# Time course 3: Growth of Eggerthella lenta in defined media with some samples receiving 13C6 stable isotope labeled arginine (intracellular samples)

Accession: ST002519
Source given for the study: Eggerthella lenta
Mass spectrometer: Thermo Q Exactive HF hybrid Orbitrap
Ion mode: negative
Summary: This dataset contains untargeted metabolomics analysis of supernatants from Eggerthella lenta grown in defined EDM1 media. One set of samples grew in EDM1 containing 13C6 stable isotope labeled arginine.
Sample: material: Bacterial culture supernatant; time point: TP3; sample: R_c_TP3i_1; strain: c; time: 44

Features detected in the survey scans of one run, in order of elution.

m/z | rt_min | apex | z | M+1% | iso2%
143.8650 | 1.23 | 5.0e4 | - | - | -
174.9561 | 1.23 | 5.0e4 | - | - | -
146.9708 | 1.23 | 4.7e4 | - | - | -
334.8637 | 1.23 | 4.2e4 | - | - | -
149.9131 | 1.23 | 4.1e4 | - | - | -
60.4751 | 1.23 | 3.9e4 | - | - | -
98.9491 | 1.23 | 3.9e4 | - | - | -
192.9328 | 1.23 | 3.8e4 | - | - | -
190.9184 | 1.23 | 3.8e4 | - | - | -
123.9020 | 1.23 | 3.7e4 | - | - | -
161.8847 | 1.23 | 3.5e4 | - | - | -
129.9757 | 1.23 | 3.4e4 | - | - | -
87.9254 | 1.23 | 3.4e4 | - | - | -
182.8967 | 1.23 | 3.2e4 | - | - | -
231.9957 | 1.23 | 3.1e4 | - | - | -
60.4761 | 1.23 | 3.0e4 | - | - | -
315.8336 | 1.23 | 2.7e4 | - | - | -
231.8654 | 1.23 | 2.7e4 | - | - | -
194.9055 | 1.23 | 2.4e4 | - | - | -
215.1654 | 1.23 | 2.4e4 | - | - | -
206.9219 | 1.23 | 2.3e4 | - | - | -
218.8762 | 1.23 | 2.2e4 | - | - | -
335.8621 | 1.23 | 2.2e4 | - | - | -
146.0459 | 1.23 | 2.1e4 | - | - | -
193.9107 | 1.23 | 2.0e4 | - | - | -
222.9136 | 1.23 | 2.0e4 | - | - | -
341.8360 | 1.23 | 2.0e4 | - | - | -
165.9293 | 1.23 | 1.9e4 | - | - | -
231.9182 | 1.23 | 1.9e4 | - | - | -
157.0869 | 1.23 | 1.8e4 | - | - | -
182.9194 | 1.23 | 1.8e4 | - | - | -
161.0457 | 1.23 | 1.7e4 | - | - | -
100.9611 | 1.23 | 1.6e4 | - | - | -
100.0041 | 1.23 | 1.6e4 | - | - | -
126.0308 | 1.23 | 1.6e4 | - | - | -
391.8712 | 1.23 | 1.6e4 | - | - | -
403.8318 | 1.23 | 1.6e4 | - | - | -
357.8264 | 1.23 | 1.2e4 | - | - | -
85.9997 | 1.24 | 8.7e4 | - | - | -
285.2072 | 1.24 | 6.8e4 | - | - | -
165.0225 | 1.24 | 6.8e4 | - | - | -
199.0976 | 1.24 | 6.7e4 | - | - | -
353.8491 | 1.24 | 4.3e4 | - | - | -
100.9535 | 1.24 | 3.4e4 | - | - | -
205.9234 | 1.24 | 2.9e4 | - | - | -
227.1291 | 1.24 | 2.8e4 | - | - | -
388.8419 | 1.24 | 2.5e4 | - | - | -
228.9046 | 1.24 | 2.4e4 | - | - | -
190.8885 | 1.24 | 1.7e4 | - | - | -
291.1603 | 1.24 | 1.6e4 | - | - | -
251.0595 | 1.24 | 1.4e4 | - | - | -
84.0091 | 1.24 | 1.3e4 | - | - | -
212.0167 | 1.25 | 5.0e4 | - | - | -
143.0713 | 1.25 | 4.3e4 | - | - | -
321.8724 | 1.25 | 4.1e4 | - | - | -
264.9475 | 1.25 | 3.2e4 | - | - | -
186.9341 | 1.25 | 2.7e4 | - | - | -
186.9057 | 1.25 | 2.5e4 | - | - | -
94.9807 | 1.25 | 1.7e4 | - | - | -
321.2109 | 1.25 | 1.6e4 | - | - | -
116.0717 | 1.26 | 1.6e5 | - | - | -
159.1027 | 1.26 | 1.6e5 | - | - | -
257.1761 | 1.26 | 9.1e4 | - | - | -
187.1340 | 1.26 | 8.8e4 | - | - | -
211.0978 | 1.26 | 7.0e4 | - | - | -
197.0819 | 1.26 | 6.1e4 | - | - | -
171.1026 | 1.26 | 5.5e4 | - | - | -
112.0405 | 1.26 | 3.8e4 | - | - | -
239.1291 | 1.26 | 3.2e4 | - | - | -
200.1294 | 1.26 | 2.9e4 | - | - | -
232.7640 | 1.26 | 2.5e4 | - | - | -
201.1497 | 1.26 | 2.5e4 | - | - | -
65.0145 | 1.26 | 2.1e4 | - | - | -
313.1652 | 1.26 | 1.6e4 | - | - | -
85.0296 | 1.27 | 9.3e4 | - | - | -
183.8981 | 1.27 | 4.3e4 | - | - | -
212.1304 | 1.27 | 4.2e4 | - | - | -
237.9032 | 1.27 | 2.8e4 | - | - | -
68.9850 | 1.28 | 1.4e5 | - | - | -
270.2076 | 1.28 | 8.3e4 | - | - | -
187.0976 | 1.28 | 4.1e4 | - | - | -
213.9640 | 1.28 | 2.9e4 | - | - | -
212.0634 | 1.28 | 2.6e4 | - | - | -
214.0812 | 1.28 | 2.2e4 | - | - | -
148.0438 | 1.28 | 2.1e4 | - | - | -
297.9245 | 1.29 | 5.7e4 | - | - | -
68.9978 | 1.29 | 4.4e4 | - | - | -
202.9981 | 1.29 | 3.7e4 | - | - | -
430.8630 | 1.29 | 2.6e4 | - | - | -
405.0294 | 1.29 | 1.6e4 | - | - | -
145.0870 | 1.30 | 1.4e5 | - | - | -
297.1531 | 1.30 | 9.5e4 | - | - | -
255.9294 | 1.30 | 3.7e4 | - | - | -
231.8849 | 1.30 | 3.4e4 | - | - | -
215.0743 | 1.30 | 2.0e4 | - | - | -
90.9874 | 1.31 | 5.9e4 | - | - | -
157.0505 | 1.31 | 4.6e4 | - | - | -
367.9065 | 1.33 | 1.7e5 | 1 | 21 | -
115.0400 | 1.33 | 8.8e4 | - | - | -
212.9109 | 1.33 | 7.9e4 | - | - | -
434.8447 | 1.33 | 2.2e4 | - | - | -
328.9038 | 1.33 | 2.1e4 | - | - | -
326.9034 | 1.34 | 1.7e5 | - | - | -
530.8656 | 1.34 | 1.7e5 | - | - | -
393.8939 | 1.34 | 1.6e5 | - | - | -
288.9004 | 1.34 | 1.5e5 | - | - | -
392.8958 | 1.34 | 1.1e5 | - | - | -
401.8854 | 1.34 | 1.1e5 | - | - | -
398.8864 | 1.34 | 1.0e5 | - | - | -
264.9341 | 1.34 | 9.7e4 | - | - | -
356.1695 | 1.34 | 8.4e4 | - | - | -
112.6481 | 1.34 | 7.9e4 | - | - | -
154.9738 | 1.34 | 6.5e4 | - | - | -
411.8547 | 1.34 | 6.4e4 | - | - | -
479.8688 | 1.34 | 5.1e4 | - | - | -
417.8546 | 1.34 | 5.0e4 | - | - | -
180.9731 | 1.34 | 4.7e4 | - | - | -
98.9392 | 1.34 | 4.7e4 | - | - | -
485.8421 | 1.34 | 4.3e4 | - | - | -
347.8895 | 1.34 | 4.0e4 | - | - | -
281.1430 | 1.34 | 2.9e4 | - | - | -
152.9779 | 1.34 | 2.8e4 | - | - | -
275.8244 | 1.34 | 2.0e4 | - | - | -
342.8967 | 1.35 | 4.9e4 | - | - | -
343.8677 | 1.35 | 2.8e4 | - | - | -
262.9118 | 1.35 | 2.2e4 | - | - | -
314.8794 | 1.35 | 1.9e4 | - | - | -
241.9137 | 1.36 | 1.4e5 | - | - | -
238.8583 | 1.36 | 1.2e5 | - | - | -
345.8939 | 1.36 | 1.0e5 | - | - | -
283.8561 | 1.36 | 4.5e4 | - | - | -
341.8983 | 1.36 | 4.4e4 | - | - | -
404.8466 | 1.36 | 4.2e4 | - | - | -
165.0558 | 1.36 | 2.9e4 | - | - | -
303.9136 | 1.36 | 2.3e4 | - | - | -
266.8791 | 1.36 | 2.3e4 | - | - | -
273.8273 | 1.36 | 2.0e4 | - | - | -
333.8387 | 1.37 | 9.0e4 | - | - | -
156.0667 | 1.37 | 6.8e4 | - | - | -
335.8356 | 1.37 | 6.7e4 | - | - | -
146.9714 | 1.37 | 3.3e4 | - | - | -
377.0340 | 1.37 | 3.3e4 | - | - | -
240.8554 | 1.38 | 7.9e4 | - | - | -
173.1184 | 1.38 | 6.8e4 | - | - | -
202.9980 | 1.38 | 4.3e4 | - | - | -
103.9766 | 1.38 | 2.8e4 | - | - | -
197.8080 | 1.38 | 2.2e4 | - | - | -
237.9033 | 1.38 | 2.2e4 | - | - | -
157.8720 | 1.38 | 2.0e4 | - | - | -
393.8499 | 1.38 | 1.9e4 | - | - | -
101.9810 | 1.38 | 1.9e4 | - | - | -
131.0543 | 1.38 | 1.8e4 | - | - | -
244.0134 | 1.38 | 1.7e4 | - | - | -
212.1338 | 1.39 | 3.2e4 | - | - | -
266.1516 | 1.39 | 1.8e4 | - | - | -
257.8569 | 1.39 | 1.7e4 | - | - | -
223.0647 | 1.39 | 1.6e4 | - | - | -
215.0743 | 1.39 | 1.6e4 | - | - | -
163.0401 | 1.39 | 1.4e4 | - | - | -
193.9323 | 1.39 | 1.3e4 | - | - | -
207.0511 | 1.39 | 1.2e4 | - | - | -
360.8814 | 1.40 | 2.0e4 | - | - | -
128.0717 | 1.40 | 1.9e4 | - | - | -
118.0299 | 1.40 | 1.8e4 | - | - | -
150.9345 | 1.40 | 1.8e4 | - | - | -
65.0145 | 1.40 | 1.4e4 | - | - | -
130.0591 | 1.40 | 1.1e4 | - | - | -
257.1397 | 1.42 | 2.6e4 | - | - | -
198.0021 | 1.42 | 1.5e4 | - | - | -
113.0061 | 1.43 | 5.8e4 | - | - | -
90.9878 | 1.43 | 5.2e4 | - | - | -
190.8805 | 1.43 | 4.3e4 | - | - | -
212.0196 | 1.43 | 3.4e4 | - | - | -
286.0335 | 1.43 | 2.2e4 | - | - | -
163.0250 | 1.43 | 1.6e4 | - | - | -
269.1396 | 1.43 | 1.4e4 | - | - | -
117.9191 | 1.43 | 1.4e4 | - | - | -
113.0608 | 1.43 | 1.4e4 | - | - | -
195.8111 | 1.43 | 1.3e4 | - | - | -
156.0303 | 1.43 | 1.2e4 | - | - | -
234.7617 | 1.43 | 1.2e4 | - | - | -
172.0405 | 1.44 | 1.1e5 | 1 | 12 | -
287.0225 | 1.44 | 1.1e5 | - | - | -
146.9416 | 1.44 | 2.9e4 | - | - | -
218.9737 | 1.44 | 2.7e4 | - | - | -
196.9220 | 1.44 | 2.7e4 | - | - | -
190.9383 | 1.44 | 2.4e4 | - | - | -
199.0977 | 1.44 | 1.9e4 | - | - | -
347.8724 | 1.44 | 1.7e4 | - | - | -
133.0507 | 1.44 | 1.5e4 | - | - | -
241.0541 | 1.44 | 1.5e4 | - | - | -
320.8645 | 1.44 | 1.4e4 | - | - | -
116.0377 | 1.44 | 1.2e4 | - | - | -
275.1689 | 1.44 | 1.1e4 | - | - | -
364.8740 | 1.45 | 1.6e4 | - | - | -
110.0247 | 1.45 | 1.5e4 | - | - | -
194.0824 | 1.45 | 1.5e4 | - | - | -
171.0776 | 1.45 | 1.4e4 | - | - | -
136.8946 | 1.45 | 1.2e4 | - | - | -
186.8882 | 1.45 | 1.2e4 | - | - | -
217.8656 | 1.46 | 3.0e4 | - | - | -
154.0510 | 1.46 | 1.8e4 | - | - | -
154.9822 | 1.46 | 1.4e4 | - | - | -
379.8661 | 1.46 | 1.3e4 | - | - | -
127.0401 | 1.48 | 6.8e4 | - | - | -
285.9088 | 1.48 | 4.3e4 | - | - | -
143.0350 | 1.48 | 2.4e4 | - | - | -
267.0472 | 1.48 | 2.3e4 | - | - | -
350.8682 | 1.48 | 2.2e4 | - | - | -
145.0700 | 1.48 | 1.5e4 | - | - | -
216.8834 | 1.48 | 1.4e4 | - | - | -
128.8781 | 1.48 | 1.4e4 | - | - | -
136.0404 | 1.48 | 1.3e4 | - | - | -
144.0302 | 1.48 | 1.2e4 | - | - | -
157.0506 | 1.49 | 6.5e4 | - | - | -
193.0620 | 1.49 | 2.4e4 | - | - | -
243.1240 | 1.49 | 2.0e4 | - | - | -
172.0252 | 1.49 | 1.3e4 | - | - | -
232.8590 | 1.49 | 1.3e4 | - | - | -
348.8595 | 1.50 | 3.9e4 | - | - | -
215.9820 | 1.50 | 2.8e4 | - | - | -
318.0446 | 1.50 | 2.7e4 | - | - | -
112.0041 | 1.50 | 1.8e4 | - | - | -
127.0149 | 1.50 | 1.6e4 | - | - | -
195.0334 | 1.50 | 1.4e4 | - | - | -
113.0244 | 1.50 | 1.4e4 | - | - | -
305.8611 | 1.50 | 1.4e4 | - | - | -
201.9326 | 1.50 | 1.2e4 | - | - | -
138.0561 | 1.51 | 1.4e5 | - | - | -
117.0556 | 1.51 | 8.5e4 | - | - | -
182.0460 | 1.51 | 5.3e4 | - | - | -
319.0285 | 1.51 | 1.6e4 | - | - | -
195.8945 | 1.51 | 1.2e4 | - | - | -
205.0354 | 1.53 | 3.4e4 | - | - | -
95.0252 | 1.54 | 4.6e4 | - | - | -
185.0821 | 1.54 | 3.4e4 | - | - | -
268.0313 | 1.54 | 2.5e4 | - | - | -
261.1346 | 1.54 | 2.1e4 | - | - | -
61.9895 | 1.54 | 1.8e4 | - | - | -
136.8631 | 1.55 | 1.5e5 | - | - | -
145.0871 | 1.55 | 9.3e4 | - | - | -
190.9746 | 1.55 | 3.8e4 | - | - | -
61.9968 | 1.55 | 3.6e4 | - | - | -
98.9069 | 1.55 | 3.4e4 | - | - | -
216.9806 | 1.55 | 3.0e4 | - | - | -
231.9931 | 1.55 | 2.5e4 | - | - | -
212.0155 | 1.55 | 2.1e4 | - | - | -
143.0713 | 1.55 | 1.7e4 | - | - | -
244.0136 | 1.55 | 1.2e4 | - | - | -
233.9361 | 1.56 | 5.3e4 | - | - | -
273.0069 | 1.56 | 4.8e4 | - | - | -
334.8638 | 1.56 | 2.5e4 | - | - | -
227.0386 | 1.56 | 1.9e4 | - | - | -
215.0018 | 1.56 | 1.6e4 | - | - | -
271.9216 | 1.56 | 1.3e4 | - | - | -
185.0933 | 1.56 | 1.3e4 | - | - | -
97.0660 | 1.57 | 1.6e5 | - | - | -
101.0244 | 1.57 | 6.3e4 | - | - | -
188.9415 | 1.57 | 5.5e4 | - | - | -
161.8847 | 1.57 | 3.5e4 | - | - | -
367.8581 | 1.57 | 1.9e4 | - | - | -
146.9453 | 1.57 | 1.8e4 | - | - | -
184.8899 | 1.57 | 1.6e4 | - | - | -
189.9403 | 1.57 | 1.5e4 | - | - | -
155.8971 | 1.57 | 1.3e4 | - | - | -
165.0013 | 1.57 | 1.3e4 | - | - | -
192.8904 | 1.57 | 1.2e4 | - | - | -
225.8975 | 1.59 | 5.5e4 | - | - | -
190.8781 | 1.59 | 3.8e4 | - | - | -
146.9061 | 1.59 | 3.3e4 | - | - | -
231.8679 | 1.59 | 3.0e4 | - | - | -
119.0542 | 1.59 | 2.4e4 | - | - | -
89.9258 | 1.59 | 2.3e4 | - | - | -
157.9313 | 1.59 | 2.2e4 | - | - | -
187.0250 | 1.59 | 2.0e4 | - | - | -
239.0233 | 1.59 | 1.9e4 | - | - | -
227.8946 | 1.59 | 1.8e4 | - | - | -
99.0452 | 1.59 | 1.7e4 | - | - | -
92.9200 | 1.59 | 1.6e4 | - | - | -
83.0252 | 1.59 | 1.6e4 | - | - | -
294.8309 | 1.59 | 1.4e4 | - | - | -
155.0462 | 1.59 | 1.3e4 | - | - | -
364.8622 | 1.59 | 1.3e4 | - | - | -
349.8674 | 1.60 | 1.2e5 | - | - | -
249.1093 | 1.60 | 3.4e4 | - | - | -
170.8709 | 1.60 | 3.4e4 | - | - | -
123.9020 | 1.60 | 3.3e4 | - | - | -
231.9982 | 1.60 | 3.0e4 | - | - | -
201.0769 | 1.60 | 2.5e4 | - | - | -
190.8885 | 1.60 | 2.5e4 | - | - | -
203.1038 | 1.60 | 2.2e4 | - | - | -
263.8897 | 1.60 | 2.1e4 | - | - | -
498.7846 | 1.60 | 2.0e4 | - | - | -
102.9335 | 1.60 | 1.9e4 | - | - | -
150.9163 | 1.60 | 1.7e4 | - | - | -
277.8769 | 1.60 | 1.6e4 | - | - | -
215.0925 | 1.60 | 1.5e4 | - | - | -
332.0441 | 1.61 | 6.4e4 | - | - | -
286.0385 | 1.61 | 3.9e4 | - | - | -
181.9918 | 1.61 | 1.4e4 | - | - | -
134.8946 | 1.61 | 1.4e4 | - | - | -
100.9050 | 1.61 | 1.3e4 | - | - | -
227.0233 | 1.61 | 1.2e4 | - | - | -
169.9288 | 1.62 | 1.9e4 | - | - | -
135.9710 | 1.62 | 1.1e4 | - | - | -
202.9291 | 1.63 | 3.9e4 | - | - | -
90.9994 | 1.63 | 1.8e4 | - | - | -
167.9317 | 1.65 | 5.9e4 | - | - | -
139.0070 | 1.65 | 5.3e4 | - | - | -
115.0765 | 1.65 | 5.2e4 | - | - | -
91.0201 | 1.65 | 5.2e4 | - | - | -
229.8743 | 1.65 | 3.6e4 | - | - | -
351.8678 | 1.65 | 2.6e4 | - | - | -
247.1185 | 1.65 | 1.4e4 | - | - | -
103.9493 | 1.65 | 1.3e4 | - | - | -
125.8990 | 1.65 | 1.2e4 | - | - | -
232.7640 | 1.65 | 1.1e4 | - | - | -
199.8869 | 1.66 | 5.5e4 | - | - | -
213.0229 | 1.66 | 3.6e4 | - | - | -
85.0296 | 1.66 | 3.0e4 | - | - | -
185.9475 | 1.66 | 2.7e4 | - | - | -
126.8810 | 1.66 | 2.3e4 | - | - | -
190.9378 | 1.66 | 2.0e4 | - | - | -
276.0178 | 1.66 | 1.3e4 | - | - | -
198.1137 | 1.66 | 1.2e4 | - | - | -
159.8868 | 1.67 | 5.9e4 | - | - | -
275.8799 | 1.67 | 4.2e4 | - | - | -
61.9796 | 1.67 | 3.8e4 | - | - | -
229.1083 | 1.67 | 3.2e4 | - | - | -
190.9181 | 1.67 | 2.6e4 | - | - | -
183.0333 | 1.67 | 2.6e4 | - | - | -
241.8299 | 1.67 | 1.4e4 | - | - | -
192.9108 | 1.67 | 1.4e4 | - | - | -
297.8273 | 1.67 | 1.3e4 | - | - | -
118.9267 | 1.67 | 1.3e4 | - | - | -
197.0490 | 1.69 | 7.0e4 | - | - | -
184.0617 | 1.69 | 4.1e4 | - | - | -
146.9058 | 1.69 | 3.2e4 | - | - | -
482.7901 | 1.70 | 1.9e4 | - | - | -
189.1133 | 1.71 | 7.0e4 | - | - | -
71.0139 | 1.71 | 2.8e4 | - | - | -
181.0177 | 1.71 | 2.8e4 | - | - | -
94.9807 | 1.71 | 1.5e4 | - | - | -
142.9442 | 1.71 | 1.5e4 | - | - | -
259.1552 | 1.71 | 1.4e4 | - | - | -
144.0454 | 1.72 | 1.2e5 | - | - | -
143.8651 | 1.72 | 6.1e4 | - | - | -
190.9763 | 1.72 | 4.4e4 | - | - | -
146.9716 | 1.72 | 3.5e4 | - | - | -
340.8549 | 1.72 | 2.4e4 | - | - | -
172.8679 | 1.72 | 2.4e4 | - | - | -
190.9378 | 1.72 | 2.3e4 | - | - | -
146.9453 | 1.72 | 1.7e4 | - | - | -
264.9470 | 1.72 | 1.5e4 | - | - | -
122.0329 | 1.72 | 1.4e4 | - | - | -
207.0512 | 1.72 | 1.3e4 | - | - | -
235.9086 | 1.72 | 1.3e4 | - | - | -
119.0251 | 1.72 | 1.1e4 | - | - | -
187.0613 | 1.73 | 1.4e4 | - | - | -
215.0926 | 1.74 | 1.9e4 | - | - | -
467.8029 | 1.74 | 1.4e4 | - | - | -
317.8306 | 1.76 | 2.7e4 | - | - | -
171.0663 | 1.76 | 2.4e4 | - | - | -
255.0911 | 1.76 | 2.2e4 | - | - | -
188.8877 | 1.76 | 1.8e4 | - | - | -
486.7668 | 1.76 | 1.5e4 | - | - | -
194.9056 | 1.76 | 1.4e4 | - | - | -
145.8622 | 1.76 | 1.4e4 | - | - | -
390.8379 | 1.76 | 1.3e4 | - | - | -
511.7933 | 1.76 | 1.2e4 | - | - | -
342.8359 | 1.76 | 1.2e4 | - | - | -
127.0149 | 1.76 | 1.2e4 | - | - | -
200.0314 | 1.77 | 3.7e4 | - | - | -
138.0328 | 1.77 | 2.6e4 | - | - | -
234.9341 | 1.77 | 2.1e4 | - | - | -
184.9914 | 1.77 | 1.7e4 | - | - | -
192.9108 | 1.77 | 1.5e4 | - | - | -
144.0455 | 1.78 | 1.7e5 | - | - | -
124.9914 | 1.78 | 3.9e4 | - | - | -
251.0288 | 1.78 | 2.4e4 | - | - | -
91.0075 | 1.78 | 1.9e4 | - | - | -
207.0664 | 1.78 | 1.5e4 | - | - | -
320.8643 | 1.78 | 1.3e4 | - | - | -
294.8307 | 1.78 | 1.2e4 | - | - | -
147.9268 | 1.78 | 1.2e4 | - | - | -
231.9962 | 1.79 | 3.0e4 | - | - | -
146.9414 | 1.79 | 2.6e4 | - | - | -
214.0813 | 1.79 | 1.5e4 | - | - | -
103.0401 | 1.80 | 8.3e4 | - | - | -
339.8385 | 1.80 | 5.6e4 | - | - | -
325.8623 | 1.80 | 2.6e4 | - | - | -
231.9454 | 1.80 | 1.9e4 | - | - | -
408.8238 | 1.80 | 1.9e4 | - | - | -
357.8266 | 1.80 | 1.4e4 | - | - | -
273.0069 | 1.80 | 1.4e4 | - | - | -
246.1137 | 1.80 | 1.3e4 | - | - | -
177.9032 | 1.80 | 1.2e4 | - | - | -
197.8899 | 1.82 | 1.6e5 | - | - | -
162.8391 | 1.82 | 1.3e5 | - | - | -
141.8680 | 1.82 | 1.1e5 | - | - | -
